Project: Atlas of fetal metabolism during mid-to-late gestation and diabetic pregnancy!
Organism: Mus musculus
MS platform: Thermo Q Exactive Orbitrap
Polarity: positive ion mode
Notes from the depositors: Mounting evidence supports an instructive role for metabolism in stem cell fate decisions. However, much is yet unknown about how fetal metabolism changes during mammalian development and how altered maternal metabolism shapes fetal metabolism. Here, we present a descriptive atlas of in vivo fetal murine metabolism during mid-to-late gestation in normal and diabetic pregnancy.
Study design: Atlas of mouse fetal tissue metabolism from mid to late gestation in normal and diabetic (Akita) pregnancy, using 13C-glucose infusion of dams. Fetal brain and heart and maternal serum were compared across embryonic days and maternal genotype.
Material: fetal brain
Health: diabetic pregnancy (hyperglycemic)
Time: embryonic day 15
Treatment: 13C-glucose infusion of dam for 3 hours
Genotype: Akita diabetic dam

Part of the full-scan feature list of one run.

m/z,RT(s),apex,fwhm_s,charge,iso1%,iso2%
811.2256,753,5.2e4,23,1,37,-
216.6312,753,3.0e4,19,-,-,-
380.1903,753,3.0e4,111,-,-,-
385.2434,753,2.9e4,30,-,-,-
322.0502,753,2.8e4,19,-,-,-
567.2491,753,2.2e4,13,-,-,-
73.3518,753,2.0e4,13,-,-,-
876.2101,753,1.9e4,17,-,-,-
833.2081,753,1.9e4,23,-,-,-
128.0705,753,1.8e4,66,-,-,-
84.0439,753,1.8e4,16,-,-,-
176.0337,753,1.7e4,13,-,-,-
262.1429,753,1.2e4,227,-,-,-
118.0521,753,1.1e4,88,-,-,-
222.0391,753,1.1e4,13,-,-,-
183.1013,753,1.1e4,190,-,-,-
218.1381,753,8.7e3,60,-,-,-
154.0859,753,8.7e3,102,-,-,-
200.1640,753,8.6e3,345,-,-,-
104.0826,753,8.4e3,33,-,-,-
83.0608,753,8.1e3,128,-,-,-
252.1627,757,2.0e5,26,-,-,-
122.0811,757,1.3e5,137,-,-,-
253.1660,757,1.1e5,26,-,-,-
254.1693,757,1.0e5,26,-,-,-
213.0938,757,8.1e4,70,-,-,-
687.1090,757,6.1e4,29,1,27,-
229.1539,757,5.2e4,30,-,-,-
256.1755,757,3.4e4,32,-,-,-
255.1727,757,3.1e4,20,-,-,-
492.1387,757,2.9e4,26,-,-,-
247.1775,757,2.6e4,26,-,-,-
490.1500,757,2.6e4,23,-,-,-
212.1183,757,2.1e4,60,-,-,-
667.1035,757,1.4e4,13,-,-,-
330.2013,757,1.2e4,97,-,-,-
415.2103,757,1.1e4,37,-,-,-
370.2321,757,8.9e3,36,-,-,-
212.0854,760,1.2e5,90,-,-,-
212.0609,760,1.2e5,30,1,9,-
